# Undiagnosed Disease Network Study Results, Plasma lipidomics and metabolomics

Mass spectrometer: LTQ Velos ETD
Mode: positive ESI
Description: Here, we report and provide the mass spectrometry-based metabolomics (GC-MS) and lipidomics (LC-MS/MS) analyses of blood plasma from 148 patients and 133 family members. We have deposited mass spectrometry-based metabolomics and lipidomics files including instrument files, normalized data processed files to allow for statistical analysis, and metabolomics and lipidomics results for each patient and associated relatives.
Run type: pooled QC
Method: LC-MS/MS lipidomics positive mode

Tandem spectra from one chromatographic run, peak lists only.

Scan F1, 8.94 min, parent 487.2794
m/z,相対強度
146.901,100
469.291,97
341.216,89
487.272,88
444.249,28
431.209,17
363.289,15
443.384,13
429.304,12
402.067,5

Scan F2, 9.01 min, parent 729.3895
m/z,相対強度
670.468,100
644.529,68
671.518,54
669.527,29
646.899,20
643.752,13
711.606,11
614.543,10
668.306,8
450.975,7

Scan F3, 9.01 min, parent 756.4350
m/z,相対強度
613.269,100
669.331,62
369.182,51
557.206,44
313.120,18
283.110,6
181.026,6
184.073,3
245.093,3
383.199,3

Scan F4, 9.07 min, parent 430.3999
m/z,相対強度
413.448,100
412.340,89
311.277,65
371.261,59
373.144,51
345.138,44
372.206,43
320.986,43
343.187,40
370.190,33

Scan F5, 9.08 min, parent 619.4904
m/z,相対強度
339.232,100
619.499,69
340.212,6
337.227,3
601.459,2
338.197,2

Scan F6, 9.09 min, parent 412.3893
m/z,相対強度
301.142,100
128.953,48
253.785,27
313.022,27
231.060,26
172.020,24
115.947,22

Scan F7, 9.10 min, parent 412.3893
m/z,相対強度
395.280,100
394.144,71
301.166,58
352.315,56
327.006,48
269.138,35
353.190,34
371.244,19
325.320,18
227.161,16

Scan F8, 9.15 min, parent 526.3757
m/z,相対強度
508.357,100
507.364,57
184.018,27
185.044,11
506.492,5
186.056,5

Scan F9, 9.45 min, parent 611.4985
m/z,相対強度
526.305,100
418.397,40
558.356,27
527.306,14
417.335,10
594.487,8
593.460,3
442.398,2
550.188,2
576.487,2

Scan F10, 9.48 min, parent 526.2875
m/z,相対強度
465.235,100
526.288,75
167.980,23
184.073,10
104.107,5
483.245,5
185.077,3
185.990,2
186.078,2
482.378,2

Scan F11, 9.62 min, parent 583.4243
m/z,相対強度
565.503,100
525.319,49
215.075,48
501.252,36
527.232,33
520.360,30
564.801,29
491.344,28
428.388,28
566.483,23

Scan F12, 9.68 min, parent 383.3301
m/z,相対強度
365.376,100
271.300,20
366.281,16
323.306,16
157.173,14
301.248,14
327.121,13
163.049,12
253.314,11
243.180,11

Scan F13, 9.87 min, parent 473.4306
m/z,相対強度
244.117,100
173.127,42
228.196,26
286.241,23
209.151,18
226.182,18
163.125,17
191.116,11
198.209,10
131.083,8

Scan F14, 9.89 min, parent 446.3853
m/z,相対強度
428.286,100
386.167,85
429.258,73
244.100,38
430.047,34
312.305,34
361.114,31
297.275,30
387.174,26
245.212,25

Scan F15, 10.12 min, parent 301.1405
m/z,相対強度
283.067,100
245.122,55
284.127,49
241.243,46
265.127,42
217.147,17
136.837,15
255.280,15
243.150,15
259.043,15

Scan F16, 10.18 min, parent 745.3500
m/z,相対強度
687.480,100
663.404,48
184.121,26
660.247,24
727.665,23
686.734,20
685.475,19
728.604,10
660.976,9
726.990,8

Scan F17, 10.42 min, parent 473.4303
m/z,相対強度
244.116,100
228.199,82
286.275,77
173.121,37
198.168,36
314.263,26
163.132,24
227.177,23
226.165,19
209.164,17

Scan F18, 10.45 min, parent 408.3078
m/z,相対強度
250.137,100
362.244,88
221.126,80
266.130,58
220.133,41
249.140,36
294.151,24
222.157,20
334.345,10
390.283,10

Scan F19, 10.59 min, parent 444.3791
m/z,相対強度
362.960,100
359.150,76
385.111,69
385.992,58
428.997,51
412.344,32
325.257,30
226.048,28
223.015,25
387.163,24

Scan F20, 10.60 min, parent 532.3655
m/z,相対強度
128.954,100
473.297,60
371.163,53
133.086,51
368.839,50
392.821,37
430.268,36
181.824,31
262.959,30
330.281,29

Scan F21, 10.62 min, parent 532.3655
m/z,相対強度
515.318,100
514.363,89
447.269,23
496.511,21
450.984,21
473.144,19
513.509,13
474.242,13
448.250,12
471.714,12

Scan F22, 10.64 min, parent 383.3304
m/z,相対強度
365.337,100
323.216,28
366.340,23
157.063,17
163.200,13
257.127,10
247.304,10
175.161,9
299.188,9
309.230,9

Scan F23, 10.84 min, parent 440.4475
m/z,相対強度
422.326,100
423.330,52
358.230,23
359.121,13
380.449,12
382.382,10
432.376,10
381.324,8
185.093,7
379.274,7

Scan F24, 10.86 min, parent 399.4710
m/z,相対強度
311.294,100
213.055,22
199.074,21
338.340,18
354.336,11
296.295,10
301.141,8
381.314,7
376.452,6
353.323,4

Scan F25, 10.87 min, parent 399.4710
m/z,相対強度
311.263,100
299.101,66
358.420,47
381.276,18
199.097,11
296.255,8
354.411,6
376.370,6
338.311,6
353.371,5

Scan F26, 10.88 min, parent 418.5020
m/z,相対強度
358.445,100
376.456,46
377.459,12
98.975,1

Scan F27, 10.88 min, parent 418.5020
m/z,相対強度
358.395,100
359.374,16
376.399,15
401.328,4
377.350,4
400.392,2

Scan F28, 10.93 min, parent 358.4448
m/z,相対強度
340.383,100
341.237,29
245.012,21
270.314,16
301.093,14
323.251,13
231.801,12
276.278,12
156.012,12
272.741,10

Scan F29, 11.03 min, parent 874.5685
m/z,相対強度
793.263,100
792.297,97
816.608,97
790.284,92
789.463,81
857.723,68
815.619,65
601.693,51
814.820,46
817.475,40

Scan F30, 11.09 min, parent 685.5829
m/z,相対強度
210.185,100
227.212,50
437.374,36
226.180,14
209.178,11
419.363,8
420.346,8
228.196,6
225.196,6
208.170,5

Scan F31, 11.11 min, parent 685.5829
m/z,相対強度
595.478,100
453.307,36
437.336,21
594.824,18
435.324,16
483.361,9
436.348,7
226.118,4
653.602,4
498.436,4

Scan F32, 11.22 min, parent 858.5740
m/z,相対強度
773.399,100
776.114,100
776.857,74
800.438,71
798.476,55
774.317,54
801.335,39
799.598,36
787.728,36
714.950,33

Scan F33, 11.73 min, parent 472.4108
m/z,相対強度
325.282,100
454.493,100
414.337,56
387.065,52
455.309,44
417.280,30
416.316,28
413.127,22
415.239,19
437.461,18

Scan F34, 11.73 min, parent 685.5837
m/z,相対強度
210.185,100
227.211,33
625.417,19
128.954,7
600.399,7
437.379,5
627.421,4
209.180,4
506.676,3
369.889,3

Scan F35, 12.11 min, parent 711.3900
m/z,相対強度
626.421,100
625.416,31
128.953,12
454.292,7
651.443,5
324.202,4
98.870,4
209.817,4
246.129,4
399.946,4

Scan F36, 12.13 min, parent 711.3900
m/z,相対強度
626.469,100
653.466,35
625.685,22
629.009,22
652.820,20
651.261,8
693.501,8
630.124,5
694.266,5
627.378,5

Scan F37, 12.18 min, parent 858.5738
m/z,相対強度
773.197,100
800.586,86
777.331,68
840.546,59
776.308,52
798.383,33
507.395,30
841.594,24
822.380,24
813.845,19

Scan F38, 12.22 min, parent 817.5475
m/z,相対強度
632.308,100
576.285,78
688.571,14
219.223,10
687.965,7
630.915,5
759.548,3
732.470,3
799.663,3
735.404,2

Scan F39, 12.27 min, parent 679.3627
m/z,相対強度
620.462,100
619.476,93
593.640,60
561.445,55
641.553,54
560.536,46
365.846,42
635.834,35
581.613,34
351.203,34

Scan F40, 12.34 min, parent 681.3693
m/z,相対強度
622.388,100
621.387,96
623.347,94
599.234,56
596.982,25
639.361,22
618.475,21
663.422,20
561.412,19
673.140,16

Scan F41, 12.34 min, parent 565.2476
m/z,相対強度
104.107,100
184.073,21
509.185,10
223.052,7
279.115,6
453.122,6
105.110,5
565.250,5
215.143,5
271.205,4

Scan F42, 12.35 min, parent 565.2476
m/z,相対強度
509.161,100
335.146,20
271.182,10
453.030,8
279.124,7
547.523,5
215.098,5
241.251,4
548.440,3
483.212,3

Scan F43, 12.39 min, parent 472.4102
m/z,相対強度
387.068,100
454.195,72
455.328,62
414.352,61
387.929,56
417.259,45
415.157,36
391.110,29
357.082,28
411.374,22

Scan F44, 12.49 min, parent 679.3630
m/z,相対強度
621.349,100
597.050,56
661.424,50
662.515,48
619.273,43
594.932,18
635.446,15
482.014,13
598.115,12
594.177,11

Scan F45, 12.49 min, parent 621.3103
m/z,相対強度
621.311,100
509.185,82
184.073,81
271.205,53
279.114,41
453.122,36
223.052,34
335.177,31
433.153,28
215.143,27

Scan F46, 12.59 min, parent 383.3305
m/z,相対強度
365.268,100
323.238,20
247.289,16
366.313,13
271.237,12
163.143,11
159.033,11
301.005,10
253.247,9
325.367,8

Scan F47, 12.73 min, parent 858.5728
m/z,相対強度
777.260,100
799.522,86
840.423,84
773.448,79
798.490,65
776.148,63
720.602,53
814.476,38
800.571,34
774.485,34

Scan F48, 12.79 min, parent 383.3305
m/z,相対強度
365.327,100
163.193,17
323.355,16
271.239,12
157.140,11
239.263,11
285.230,11
366.409,10
324.679,7
325.340,7

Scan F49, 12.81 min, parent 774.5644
m/z,相対強度
184.054,100
756.600,38
715.402,9
716.574,6
690.117,5
693.328,5
689.090,5
692.524,4
714.145,4
757.688,3

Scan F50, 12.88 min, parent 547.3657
m/z,相対強度
529.588,100
528.636,65
489.336,40
530.473,39
487.196,18
488.240,17
463.087,17
511.336,17
461.993,16
375.391,14

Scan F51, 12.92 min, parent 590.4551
m/z,相対強度
573.448,100
572.498,41
505.157,28
508.101,17
531.192,15
532.634,15
509.002,15
505.985,12
530.246,11
476.387,10

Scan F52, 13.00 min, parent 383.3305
m/z,相対強度
365.302,100
247.165,18
163.079,12
322.845,11
298.016,10
157.116,10
271.011,9
323.725,9
175.156,8
301.143,6

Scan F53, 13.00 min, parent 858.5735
m/z,相対強度
184.073,100
128.953,25
738.551,16
261.095,10
202.846,9
669.471,8
113.009,8
783.301,8
220.139,8
530.258,8

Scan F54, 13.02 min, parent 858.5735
m/z,相対強度
773.382,100
840.583,64
777.361,59
798.480,56
518.302,35
800.583,35
738.591,32
799.304,28
774.439,26
776.171,26

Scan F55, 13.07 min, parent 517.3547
m/z,相対強度
499.383,100
458.988,25
457.131,20
432.955,11
498.371,11
481.512,11
473.033,11
432.159,10
435.107,7
279.256,6

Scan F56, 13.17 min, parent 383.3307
m/z,相対強度
365.236,100
247.249,23
157.036,14
325.192,12
301.121,12
253.239,11
366.362,9
107.107,9
271.213,9
323.138,8

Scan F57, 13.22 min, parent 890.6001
m/z,相対強度
808.490,100
805.343,87
872.815,57
830.563,50
832.619,41
809.323,33
831.442,28
854.636,22
802.432,20
815.635,19

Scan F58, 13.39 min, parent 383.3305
m/z,相対強度
365.269,100
157.169,20
247.207,16
229.120,13
323.201,12
325.157,10
299.013,9
300.999,9
366.342,8
171.145,7

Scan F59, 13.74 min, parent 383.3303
m/z,相対強度
365.267,100
247.235,21
323.121,14
157.137,11
253.315,11
366.294,9
271.191,9
327.193,8
225.190,8
325.271,8

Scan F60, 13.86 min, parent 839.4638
m/z,相対強度
286.975,100
720.573,7
569.274,6
821.534,4
268.987,2
407.179,2
305.056,2
597.488,1
677.588,1
760.592,1

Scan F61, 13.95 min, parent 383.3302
m/z,相対強度
365.289,100
323.154,17
163.162,14
157.041,12
366.215,12
298.921,9
325.162,9
327.055,8
211.170,7
243.309,7

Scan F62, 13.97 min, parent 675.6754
m/z,相対強度
184.073,100
185.077,27
186.078,12
338.342,10
125.000,3
321.314,2
135.117,2
303.307,2
123.117,1
97.101,1

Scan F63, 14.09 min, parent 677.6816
m/z,相対強度
339.344,100
184.063,62
338.348,49
340.304,47
185.051,20
661.472,8
659.517,7
593.222,7
619.465,6
596.141,5

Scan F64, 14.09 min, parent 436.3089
m/z,相対強度
376.289,100
436.310,94
394.299,29
98.975,4
128.954,2

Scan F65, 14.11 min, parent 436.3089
m/z,相対強度
376.254,100
377.250,16
394.287,7
418.322,5
350.959,5
419.243,2
378.345,2
395.309,1
391.294,1
355.018,1

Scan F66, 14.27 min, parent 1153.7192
m/z,相対強度
1068.790,100
1095.954,66
1093.118,65
1071.131,51
1073.800,49
1035.726,30
1093.806,25
577.075,25
851.583,24
984.088,23

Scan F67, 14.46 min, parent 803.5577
m/z,相対強度
219.174,100
220.178,72
221.181,16
184.073,12
203.143,3
185.076,2
658.895,2
248.959,1
232.047,1
740.532,1

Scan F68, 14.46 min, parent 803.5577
m/z,相対強度
219.130,100
220.134,78
786.357,60
221.116,20
730.477,10
203.143,5
729.567,4
784.817,4
204.156,4
561.461,3

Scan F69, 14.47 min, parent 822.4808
m/z,相対強度
766.524,100
604.305,78
763.601,18
386.190,9
762.653,8
737.166,8
548.352,7
804.671,5
737.852,5
740.518,4

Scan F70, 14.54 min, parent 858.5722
m/z,相対強度
799.533,100
798.663,72
776.120,71
814.576,66
840.672,66
774.160,55
773.408,50
800.670,39
640.319,36
604.226,26

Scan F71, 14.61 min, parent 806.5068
m/z,相対強度
806.507,100
370.174,23
588.340,15
184.073,12
152.007,5
219.174,4
241.156,3
662.449,2
146.982,2
538.457,2

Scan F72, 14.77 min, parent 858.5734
m/z,相対強度
799.628,100
773.649,85
800.873,37
840.678,35
516.345,19
814.504,19
798.610,18
801.732,12
544.185,11
776.783,11

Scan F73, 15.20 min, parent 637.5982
m/z,相対強度
210.185,100
227.212,57
581.243,36
525.182,15
530.496,10
547.519,6
393.084,5
505.803,5
411.426,4
447.548,4

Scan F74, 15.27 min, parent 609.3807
m/z,相対強度
591.525,100
551.461,45
475.350,45
592.440,41
419.135,32
549.375,30
590.620,27
526.999,23
552.277,20
184.085,19

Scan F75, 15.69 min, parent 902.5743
m/z,相対強度
844.516,100
885.246,90
842.509,85
884.284,83
817.612,67
820.538,58
843.536,47
782.632,35
866.632,31
871.846,30

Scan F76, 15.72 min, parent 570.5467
m/z,相対強度
272.299,100
225.211,50
254.272,23
328.335,18
496.567,13
135.167,8
149.166,7
123.055,6
137.101,5
271.340,5

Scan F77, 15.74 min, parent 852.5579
m/z,相対強度
282.996,100
592.581,36
570.603,35
610.519,8
265.006,3
793.633,2
792.599,2
283.914,1
581.339,1
401.199,1

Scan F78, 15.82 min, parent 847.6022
m/z,相対強度
788.589,100
789.585,74
829.512,48
762.104,45
787.627,43
282.927,37
765.231,33
283.930,32
757.931,31
815.514,28

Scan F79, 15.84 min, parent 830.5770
m/z,相対強度
184.023,100
812.643,94
645.634,76
748.645,73
771.648,50
772.759,44
685.529,40
744.963,30
787.210,23
813.657,21

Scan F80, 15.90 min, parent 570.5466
m/z,相対強度
514.260,100
272.314,83
225.173,46
515.256,32
254.231,17
513.265,15
328.397,14
553.515,13
552.608,9
458.311,8

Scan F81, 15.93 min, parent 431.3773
m/z,相対強度
165.084,100
166.079,64
167.057,51
402.363,37
413.359,37
412.386,31
403.353,26
205.101,19
206.121,18
207.105,14

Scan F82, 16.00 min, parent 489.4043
m/z,相対強度
431.279,100
480.974,19
472.345,14
447.315,12
471.373,7
328.264,5
429.385,4
402.254,3
317.149,3
377.168,3

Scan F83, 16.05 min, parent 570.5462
m/z,相対強度
570.551,100
272.260,64
225.147,31
254.265,14
328.287,9
496.512,8
135.066,6
149.009,4
123.058,3
137.055,3

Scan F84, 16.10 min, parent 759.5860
m/z,相対強度
184.040,100
699.669,35
618.572,31
184.970,27
701.662,23
619.640,21
742.577,20
741.556,16
700.416,16
281.154,14

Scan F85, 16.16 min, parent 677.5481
m/z,相対強度
184.068,100
185.046,33
186.066,15
659.571,15

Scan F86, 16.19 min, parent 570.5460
m/z,相対強度
570.551,100
272.281,64
225.174,28
254.274,13
328.283,9
496.488,8
135.065,7
271.342,5
273.239,4
123.128,3

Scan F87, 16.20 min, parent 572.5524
m/z,相対強度
273.245,100
272.258,96
225.112,50
226.156,40
255.242,22
497.497,21
254.249,18
329.314,17
274.221,14
328.301,13

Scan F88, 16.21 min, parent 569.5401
m/z,相対強度
272.216,100
225.137,48
254.212,22
328.263,13
496.438,13
135.027,9
271.254,6
123.029,5
149.068,5
207.226,5

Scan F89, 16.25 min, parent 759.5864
m/z,相対強度
759.597,100
184.167,61
699.637,52
741.662,46
635.562,44
701.477,38
636.531,35
700.609,25
574.651,19
742.808,18

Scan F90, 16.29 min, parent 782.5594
m/z,相対強度
184.003,100
185.024,20
697.486,20
186.004,6
725.493,4
724.577,3
723.548,2
641.493,2
726.484,2
465.224,1

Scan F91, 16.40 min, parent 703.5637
m/z,相対強度
184.022,100
185.026,30
685.559,13
186.018,11
684.525,3

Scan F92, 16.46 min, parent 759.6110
m/z,相対強度
184.073,100
576.496,16
185.077,12
174.918,5
99.012,5
154.005,4
396.390,4
724.637,4
263.001,4

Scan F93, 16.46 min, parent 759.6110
m/z,相対強度
700.523,100
184.175,55
621.235,30
576.564,28
723.567,20
741.761,17
701.555,12
461.991,11
619.984,11
724.631,11

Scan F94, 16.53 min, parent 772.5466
m/z,相対強度
184.031,100
496.389,15
645.438,10
723.658,5
713.615,4
754.621,4
742.536,3
589.632,3
621.599,2
608.270,2

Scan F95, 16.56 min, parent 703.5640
m/z,相対強度
184.042,100
185.051,35
685.622,16
186.083,14

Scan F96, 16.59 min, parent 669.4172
m/z,相対強度
611.431,100
303.303,9
316.774,7
615.111,5
545.566,5
283.329,5
652.888,4
481.382,4
651.777,3
587.243,3

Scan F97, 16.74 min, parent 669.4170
m/z,相対強度
611.410,100
651.131,43
651.827,27
341.363,25
545.703,23
610.500,20
593.616,19
413.322,19
551.317,15
637.221,15

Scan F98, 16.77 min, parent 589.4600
m/z,相対強度
531.563,100
571.614,24
530.938,21
319.309,10
529.481,9
572.653,9
570.608,9
486.244,6
157.065,6
557.459,6

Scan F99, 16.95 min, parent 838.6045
m/z,相対強度
570.457,100
146.982,62
694.450,56
753.524,37
184.073,26
548.478,26
569.456,18
655.524,9
693.447,6
147.985,5

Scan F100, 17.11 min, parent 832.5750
m/z,相対強度
184.042,100
750.646,33
185.053,26
186.036,9
773.412,4
749.814,4
470.382,3
607.525,3
592.498,3
355.097,3
